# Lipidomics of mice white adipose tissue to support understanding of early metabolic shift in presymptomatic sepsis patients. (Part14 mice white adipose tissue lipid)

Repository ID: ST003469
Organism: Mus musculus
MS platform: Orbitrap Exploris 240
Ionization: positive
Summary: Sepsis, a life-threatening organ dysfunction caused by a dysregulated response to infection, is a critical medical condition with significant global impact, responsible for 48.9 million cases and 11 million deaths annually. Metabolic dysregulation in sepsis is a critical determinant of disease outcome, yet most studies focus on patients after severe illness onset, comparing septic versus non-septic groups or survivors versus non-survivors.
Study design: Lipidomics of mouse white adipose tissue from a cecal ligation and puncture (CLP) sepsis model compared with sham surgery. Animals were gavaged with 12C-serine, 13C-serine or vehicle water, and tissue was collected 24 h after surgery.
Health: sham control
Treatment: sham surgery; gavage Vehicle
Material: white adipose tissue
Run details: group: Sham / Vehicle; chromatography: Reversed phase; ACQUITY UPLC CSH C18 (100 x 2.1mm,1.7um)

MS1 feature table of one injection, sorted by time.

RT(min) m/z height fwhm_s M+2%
13.37 834.119 8.7e5 6 -
13.37 788.581 8.5e5 6 -
13.38 965.303 2.4e6 4 -
13.38 1256.187 1.9e6 12 -
13.38 950.286 1.3e6 4 96
13.38 605.584 1.1e6 4 -
13.38 793.590 9.7e5 5 -
13.38 1258.186 9.1e5 14 -
13.38 843.624 8.9e5 6 -
13.38 788.641 6.9e5 4 -
13.38 717.540 6.1e5 5 -
13.40 1086.250 6.7e6 6 100
13.40 894.297 4.1e6 4 29
13.40 565.567 2.5e6 5 -
13.40 964.302 2.4e6 3 -
13.40 1255.281 2.1e6 21 -
13.40 936.269 2.0e6 4 95
13.40 1254.190 1.4e6 14 -
13.40 1237.265 1.4e6 17 -
13.40 1310.252 1.2e6 10 -
13.40 848.504 1.1e6 3 -
13.40 815.213 9.8e5 3 -
13.40 777.235 9.6e5 9 -
13.40 824.613 8.0e5 6 -
13.40 1078.231 7.7e5 5 -
13.40 997.341 6.7e5 8 -
13.40 1070.130 6.1e5 5 -
13.40 1092.246 6.0e5 3 -
13.40 985.730 5.9e5 4 -
13.40 853.471 5.9e5 5 -
13.40 1168.281 4.8e5 8 -
13.40 974.124 4.8e5 5 -
13.40 610.625 4.4e5 10 -
13.41 1075.233 5.9e6 6 25
13.41 1132.275 3.0e6 7 -
13.41 638.656 1.8e6 5 -
13.41 1223.250 1.6e6 15 -
13.41 1008.747 8.7e5 6 -
13.41 832.497 7.7e5 6 -
13.41 1226.247 6.6e5 9 -
13.41 598.541 6.5e5 3 -
13.41 1329.214 6.1e5 10 -
13.42 1049.152 2.9e6 5 -
13.42 1027.179 2.6e6 5 102
13.42 1065.133 2.5e6 6 -
13.42 1099.217 1.0e6 5 -
13.42 829.679 8.4e5 4 -
13.42 682.278 7.3e5 3 -
13.42 904.671 4.9e5 5 -
13.42 1142.208 4.9e5 4 -
13.42 791.587 4.6e5 5 -
13.43 1051.153 5.3e6 6 44
13.43 1050.155 4.6e6 6 -
13.43 1162.283 4.5e6 6 -
13.43 1195.313 3.2e6 5 17
13.43 1090.249 2.5e6 6 -
13.43 937.126 1.6e6 4 -
13.43 938.127 1.5e6 4 53
13.43 795.313 1.3e6 3 -
13.43 1070.218 1.3e6 5 -
13.43 1180.296 1.2e6 12 -
13.43 750.559 1.0e6 14 -
13.43 804.595 9.1e5 6 -
13.43 1201.214 8.7e5 10 -
13.43 833.953 7.1e5 7 -
13.43 802.632 6.7e5 6 -
13.43 778.232 5.9e5 10 -
13.43 1043.572 4.7e5 6 -
13.43 950.908 4.3e5 3 -
13.44 1199.221 4.2e6 19 -
13.44 1165.283 3.0e6 5 36
13.44 662.572 2.3e6 5 -
13.44 800.268 1.8e6 3 51
13.44 1222.249 1.7e6 14 -
13.44 708.512 1.7e6 19 -
13.44 1225.247 1.6e6 6 -
13.44 794.312 1.3e6 3 -
13.44 1211.271 9.2e5 15 -
13.44 1161.266 8.7e5 10 -
13.44 835.221 5.9e5 3 -
13.44 1257.278 4.1e5 8 -
13.44 1241.263 3.8e5 5 -
13.45 819.193 2.0e6 3 -
13.45 667.527 1.2e6 4 -
13.45 954.305 1.0e6 3 -
13.45 780.590 7.7e5 3 -
13.45 1011.166 7.0e5 15 -
13.45 1220.229 4.1e5 5 -
13.45 921.184 3.8e5 4 -
13.46 1034.380 2.5e6 3 86
13.46 818.194 2.4e6 3 -
13.46 799.668 2.2e6 5 -
13.46 1148.310 1.3e6 4 96
13.46 1268.242 8.7e5 9 -
13.46 930.268 7.3e5 3 -
13.46 685.435 7.1e5 14 -
13.46 1055.180 5.4e5 6 -
13.47 891.211 1.7e6 3 62
13.47 624.557 1.5e6 4 -
13.47 972.297 1.3e6 4 -
13.47 1208.274 9.4e5 16 -
13.47 1025.361 9.4e5 3 -
13.47 801.161 9.3e5 3 -
13.47 1024.360 8.5e5 3 -
13.47 629.512 8.5e5 3 -
13.47 802.164 7.6e5 3 -
13.47 803.158 6.5e5 3 -
13.47 1118.348 6.2e5 12 -
13.48 728.265 6.8e5 3 -
13.48 665.461 4.5e5 6 -
13.49 905.335 6.7e5 8 -
13.49 832.294 6.7e5 3 -
13.49 808.891 5.6e5 3 -
13.49 853.263 5.4e5 8 -
13.49 904.333 4.8e5 8 -
13.50 814.338 6.0e5 3 -
13.50 1117.230 5.5e5 3 -
13.50 690.567 3.8e5 3 -
13.51 1005.167 6.5e6 5 87
13.51 989.187 6.4e6 5 -
13.51 1119.223 5.0e6 5 60
13.51 1086.346 4.3e6 6 33
13.51 1176.292 3.8e6 5 84
13.51 1085.345 3.5e6 7 -
13.51 1084.344 3.2e6 7 -
13.51 877.159 2.1e6 5 -
13.51 1010.250 2.1e6 4 -
13.51 879.158 2.0e6 4 -
13.51 1141.202 1.9e6 4 28
13.51 878.161 1.9e6 5 -
13.51 626.535 1.6e6 3 -
13.51 1140.212 1.3e6 3 -
13.51 1157.181 1.3e6 5 44
13.51 950.203 1.2e6 5 -
13.51 681.484 1.1e6 19 -
13.51 985.371 9.5e5 3 -
13.51 1025.261 8.5e5 3 -
13.51 986.340 7.7e5 3 -
13.51 1212.269 5.5e5 12 -
13.51 1282.293 5.5e5 6 -
13.51 953.179 4.6e5 4 -
13.51 1406.203 4.5e5 6 -
13.52 1118.223 4.4e6 5 -
13.52 1174.288 1.8e6 5 -
13.52 1155.182 1.0e6 5 -
13.54 802.248 1.9e6 5 63
13.54 1062.255 1.7e6 6 -
13.54 1296.345 1.5e6 4 -
13.54 1102.194 1.0e6 6 -
13.54 1340.335 9.0e5 5 -
13.54 463.131 5.4e5 8 -
13.55 1284.276 2.5e6 8 -
13.55 1002.287 1.6e6 4 -
13.55 1446.159 1.6e6 5 -
13.55 1341.335 1.4e6 5 73
13.55 548.504 1.0e6 6 -
13.55 1192.239 8.5e5 3 -
13.55 1240.263 6.8e5 16 -
13.55 1348.235 6.3e5 12 -
13.55 743.194 5.2e5 3 -
13.56 980.332 6.6e6 3 75
13.56 945.200 3.9e6 3 -
13.56 946.200 3.8e6 3 57
13.56 1387.193 3.2e6 3 85
13.56 931.219 2.9e6 3 -
13.56 930.223 2.8e6 3 -
13.56 929.224 2.6e6 3 -
13.56 1386.191 2.2e6 3 -
13.56 624.557 1.7e6 3 -
13.56 950.286 1.5e6 3 -
13.56 1444.256 1.3e6 3 -
13.56 1442.259 1.1e6 3 -
13.56 1055.354 7.8e5 3 -
13.56 834.221 6.5e5 12 -
13.57 1012.311 5.0e6 3 -
13.57 1254.282 3.8e6 37 -
13.57 760.221 1.5e6 3 -
13.57 1391.189 1.3e6 3 -
13.58 1058.255 6.3e6 7 79
13.58 652.551 5.4e6 3 -
13.58 890.234 5.0e6 3 30
13.58 908.280 2.6e6 3 -
13.58 1346.239 1.3e6 13 -
13.58 1344.239 1.0e6 12 -
13.59 967.447 6.1e6 3 -
13.59 1012.265 6.1e6 4 -
13.59 889.232 4.5e6 5 -
13.59 993.330 1.9e6 3 -
13.59 951.289 1.8e6 4 -
13.62 1371.363 4.4e6 6 -
13.62 371.101 4.1e6 4 -
13.62 286.577 2.6e6 4 -
13.62 287.336 2.4e6 4 -
13.62 281.051 2.1e6 6 -
13.63 1187.352 6.3e6 4 -
13.63 1148.109 6.0e6 3 -
13.63 1148.541 6.0e6 3 -
13.63 285.010 6.0e6 4 -
13.63 1115.289 4.6e6 3 -
13.63 429.089 4.5e6 6 -
13.63 1132.298 4.4e6 3 -
13.63 286.837 3.8e6 4 -
13.63 1131.307 3.6e6 3 -
13.63 308.026 3.4e6 5 -
13.63 286.587 3.2e6 4 -
13.63 287.086 2.8e6 3 -
13.63 445.120 2.6e6 4 -
13.63 227.451 2.4e6 5 -
13.63 344.977 2.3e6 5 -
13.63 1200.218 2.2e6 7 -
13.63 341.018 2.2e6 5 -
13.64 268.978 6.0e6 5 -
13.64 1172.338 3.7e6 4 -
13.64 225.043 3.6e6 5 -
13.64 415.037 2.4e6 5 -
13.64 287.077 2.2e6 4 -
13.65 653.554 2.2e6 3 -
13.66 980.333 5.1e6 3 71
13.66 817.193 4.5e6 3 -
13.66 696.240 2.2e6 3 -
13.66 809.650 1.3e6 4 -
13.68 1163.283 5.8e6 4 63
13.68 1118.225 4.2e6 4 101
13.68 818.194 3.8e6 3 -
13.68 1299.341 3.5e6 8 -
13.68 1296.342 3.3e6 10 -
13.68 954.302 2.5e6 3 -
13.68 890.234 2.3e6 3 -
13.68 998.288 2.3e6 11 -
13.68 892.217 2.0e6 3 -
13.68 1142.204 1.9e6 3 -
13.68 972.303 1.7e6 2 -
13.68 1141.207 1.7e6 3 -
13.68 1024.361 1.7e6 3 -
13.68 1001.288 1.6e6 3 -
13.68 1156.184 1.4e6 4 75
13.68 1026.360 1.4e6 3 -
13.68 1117.227 1.2e6 3 -
13.68 1224.251 1.0e6 6 -
13.69 586.541 6.4e6 3 -
13.69 1160.003 5.7e6 3 -
13.69 1162.280 4.8e6 3 -
13.69 1176.291 4.7e6 3 81
13.69 551.503 4.6e6 4 -
13.69 607.470 2.8e6 4 -
13.69 1085.345 1.8e6 3 -
13.69 1175.285 1.8e6 3 -
13.69 360.363 1.3e6 6 -
13.69 734.628 1.2e6 7 -
13.69 720.613 1.1e6 4 -
13.69 1222.250 9.4e5 5 -
13.69 851.254 7.6e5 11 -
13.69 389.397 7.2e5 14 -
13.69 653.467 7.2e5 3 -
13.70 683.522 2.8e6 4 -
13.70 1084.343 1.4e6 3 -
13.70 699.496 1.1e6 4 -
13.70 1344.333 1.1e6 7 -
13.70 1101.208 8.1e5 5 -
13.70 1104.192 7.3e5 5 -
13.70 778.231 6.6e5 9 -
13.70 1266.341 6.1e5 7 -
13.70 1046.217 5.9e5 13 -
13.70 1128.373 4.3e5 4 -
13.71 1285.273 3.3e6 33 -
13.71 1268.251 1.9e6 6 -
13.71 1341.334 1.9e6 11 -
13.72 1186.018 2.4e6 3 -
13.72 1415.224 2.1e6 5 79
13.72 722.528 1.6e6 15 -
13.72 1414.222 1.5e6 5 -
13.72 1428.238 1.3e6 3 -
13.72 1266.260 9.4e5 3 -
13.72 1324.315 8.0e5 4 98
13.72 1225.248 7.1e5 5 -
13.72 709.513 6.6e5 3 -
13.72 1283.294 5.8e5 3 -
13.72 240.096 4.4e5 12 -
13.73 1270.243 1.6e6 7 -
13.73 300.145 5.5e5 14 -
13.73 304.300 4.4e5 8 -
13.74 1212.034 6.4e6 3 34
13.74 633.486 6.0e6 4 14
13.74 1346.239 2.0e6 15 -
13.74 654.603 1.5e6 3 -
13.74 313.274 1.5e6 5 -
13.74 1345.241 1.5e6 16 -
13.74 1174.287 1.3e6 7 -
13.74 1403.301 1.0e6 10 -
13.74 1400.302 1.0e6 6 -
13.74 1118.350 6.8e5 3 -
13.74 800.662 6.3e5 3 -
13.74 679.482 6.2e5 3 -
13.75 709.540 5.5e6 4 13
13.75 577.519 4.4e6 3 -
13.75 1339.190 4.2e6 3 73
13.75 1325.175 4.0e6 3 -
13.75 1286.271 3.8e6 33 -
13.75 950.325 3.7e6 3 -
13.75 1284.275 3.3e6 27 -
13.75 1338.189 3.1e6 3 -
13.75 1324.173 3.0e6 3 -
13.75 732.614 2.6e6 4 -
13.75 964.338 2.2e6 3 -
13.75 1342.335 2.2e6 10 -
13.75 595.530 2.0e6 3 -
13.75 667.528 1.9e6 4 -
13.75 1026.284 1.2e6 5 108
13.75 1317.075 8.2e5 3 -
13.75 1045.220 8.1e5 14 -
13.75 668.618 6.6e5 12 -
13.75 482.405 5.2e5 8 -
13.75 537.535 4.3e5 8 -
13.75 1253.201 3.8e5 4 -
13.76 662.572 4.3e6 4 -
13.76 760.645 3.1e6 4 -
13.76 725.512 2.9e6 4 -
13.76 746.629 2.3e6 4 -
13.76 978.354 1.4e6 3 -
13.76 1310.256 5.3e5 12 103
13.76 1475.190 4.7e5 5 -
13.77 1446.159 3.8e6 6 -
13.77 908.279 3.3e6 8 -
13.77 1208.284 2.9e6 9 71
13.77 1206.296 1.7e6 7 -
13.77 702.214 1.1e6 16 -
13.77 1265.343 1.0e6 10 -
13.78 1298.341 3.3e6 10 -
13.78 931.219 3.1e6 4 34
13.78 909.280 3.1e6 8 49
13.78 930.224 2.8e6 4 -
13.78 945.200 2.7e6 5 109
13.78 929.223 2.7e6 3 -
13.78 1117.349 1.2e6 8 -
13.78 764.640 1.0e6 6 -
13.78 1157.184 9.9e5 3 -
13.78 1044.221 9.3e5 14 -
13.78 848.272 8.4e5 6 -
13.78 1099.216 5.5e5 7 -
13.78 1161.264 4.8e5 8 -
13.78 372.102 4.7e5 8 -
13.78 1256.193 4.7e5 10 -
13.78 1197.305 4.1e5 3 -
13.79 1132.273 5.6e6 6 -
13.79 1243.174 4.3e6 8 -
13.79 817.194 2.2e6 4 72
13.79 688.610 2.1e6 4 -
13.79 1023.219 1.9e6 4 76
13.79 1042.226 1.1e6 10 -
13.79 907.247 7.9e5 3 -
13.79 750.558 7.5e5 14 -
13.79 653.572 7.4e5 3 -
13.79 1236.365 7.0e5 3 -
13.79 1404.300 5.7e5 7 -
13.79 1159.183 5.3e5 3 -
13.79 835.220 5.1e5 8 -
13.79 1357.309 4.5e5 5 -
13.79 1263.356 3.9e5 6 -
13.81 659.501 6.3e6 4 13
13.81 663.454 4.2e6 17 14
13.81 1264.067 3.0e6 3 34
13.81 603.534 2.6e6 4 -
13.81 339.289 2.5e6 5 -
13.81 693.564 1.7e6 5 -
13.81 621.546 1.5e6 5 -
13.81 950.281 9.5e5 3 -
13.81 711.514 8.6e5 3 -
13.81 705.498 8.3e5 3 -
13.81 463.131 6.5e5 14 -
13.82 680.481 3.1e6 23 -
13.82 1116.324 2.3e6 3 -
13.82 666.603 2.0e6 3 -
13.82 680.619 1.6e6 4 -
13.82 1086.281 7.6e5 7 87
13.82 1264.350 6.7e5 13 -
13.82 1460.211 5.3e5 3 -
13.82 765.577 5.1e5 13 -
13.82 1360.303 4.6e5 8 -
13.82 670.242 3.9e5 5 -
13.82 1225.246 3.9e5 6 -
13.83 1223.328 1.5e6 4 87
13.83 1344.240 1.2e6 15 -
13.83 1100.300 5.4e5 7 -
13.84 1197.137 9.1e5 5 -
13.84 1349.236 6.1e5 13 -
13.85 1370.165 2.3e6 3 -
13.85 1108.399 1.7e6 3 108
13.85 790.655 1.3e6 5 -
13.85 1207.320 1.2e6 3 -
13.85 1426.225 1.2e6 3 -
13.85 730.598 9.5e5 5 -
13.85 1120.329 7.5e5 5 -
13.85 1085.184 7.1e5 3 -
13.85 1432.228 6.6e5 5 -
13.85 1073.228 6.2e5 5 -
13.85 795.611 5.7e5 5 -
13.85 704.212 5.5e5 14 -
13.85 1083.186 5.3e5 5 -
13.86 1278.223 5.3e6 5 -
13.86 1218.256 3.8e6 5 -
